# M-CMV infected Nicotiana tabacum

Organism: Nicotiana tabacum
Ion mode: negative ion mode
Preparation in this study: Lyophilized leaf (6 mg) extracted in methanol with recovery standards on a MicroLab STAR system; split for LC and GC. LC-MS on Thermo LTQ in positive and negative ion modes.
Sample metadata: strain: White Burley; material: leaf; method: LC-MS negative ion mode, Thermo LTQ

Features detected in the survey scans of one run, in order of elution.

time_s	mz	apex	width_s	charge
190	766.0	2.0e3	2	1
190	768.1	2.0e3	4	-
190	756.1	2.0e3	2	-
190	278.1	1.8e3	3	-
190	772.0	1.6e3	2	-
190	521.1	1.6e3	2	-
190	428.3	1.4e3	3	-
190	307.1	1.4e3	3	1
190	775.8	1.3e3	2	-
190	773.9	1.3e3	3	-
190	750.1	1.3e3	2	-
190	939.4	1.3e3	3	1
190	316.1	1.0e3	5	-
190	424.3	9.6e2	4	-
190	291.0	9.4e2	2	-
190	282.2	9.3e2	3	-
190	540.9	9.1e2	4	-
190	422.1	8.6e2	2	-
190	526.1	8.5e2	4	-
190	515.3	7.8e2	5	-
190	529.1	7.6e2	4	-
190	584.4	7.0e2	3	-
190	583.6	6.3e2	1	-
190	364.2	5.9e2	3	-
190	995.7	5.4e2	6	-
190	461.3	5.4e2	10	-
190	663.5	4.8e2	5	-
191	627.1	4.3e3	2	1
191	625.0	4.1e3	2	1
191	228.2	2.7e3	2	-
191	769.3	1.8e3	2	-
191	709.4	1.6e3	2	1
191	305.1	1.4e3	3	-
191	442.3	1.4e3	4	-
191	289.2	1.2e3	4	-
191	349.1	8.4e2	4	-
191	527.1	8.1e2	3	1
191	287.2	7.6e2	5	-
191	711.4	6.8e2	2	-
191	542.2	5.4e2	4	-
191	306.3	5.3e2	5	-
191	725.4	3.6e3	3	1
191	350.2	2.0e3	2	-
191	543.2	1.3e3	3	1
191	419.4	1.1e3	4	-
191	723.2	1.1e3	3	1
191	418.3	9.6e2	9	-
191	569.3	8.9e2	2	1
191	351.3	8.5e2	2	-
191	670.4	7.8e2	4	-
191	359.4	6.1e2	5	-
191	311.2	6.0e2	5	-
191	915.1	5.9e2	2	-
191	354.7	5.0e2	4	-
192	597.5	1.7e3	3	-
192	321.2	1.2e3	2	-
192	317.3	1.0e3	8	-
192	222.2	8.3e2	18	-
192	357.3	8.2e2	10	-
192	314.0	6.6e2	8	-
192	313.3	6.3e2	5	-
192	342.1	5.7e2	5	-
192	405.2	1.7e3	2	1
193	684.4	1.0e3	5	1
193	275.2	1.0e3	2	1
193	416.4	7.8e2	4	-
193	673.0	6.2e2	5	-
193	96.3	2.0e3	4	-
193	237.0	1.9e3	5	-
193	132.1	1.7e3	76	-
193	467.3	1.3e3	3	1
193	449.5	7.7e2	5	-
193	372.8	7.0e2	5	-
193	333.1	6.7e2	3	-
193	779.4	5.5e2	4	-
193	983.3	5.0e2	4	-
193	647.6	4.9e2	3	-
193	705.3	4.9e2	7	-
194	571.1	2.4e3	5	-
194	348.8	2.1e3	2	-
194	573.2	1.3e3	6	1
194	423.2	7.6e2	4	-
194	736.3	6.1e2	3	-
194	657.3	2.6e3	1	1
194	720.4	1.7e3	2	1
194	693.3	1.0e3	5	1
194	241.1	9.9e2	3	-
194	742.5	7.0e2	2	1
194	764.4	5.0e2	4	-
194	601.1	4.7e2	4	-
195	523.2	7.3e2	2	-
195	451.3	1.7e3	4	1
195	413.2	1.0e3	4	-
195	557.4	8.4e2	4	-
195	871.3	8.2e2	5	1
195	981.4	4.9e2	2	-
196	111.1	1.4e3	5	-
196	251.1	9.3e2	9	-
196	313.0	6.5e2	5	-
196	480.2	6.0e2	4	-
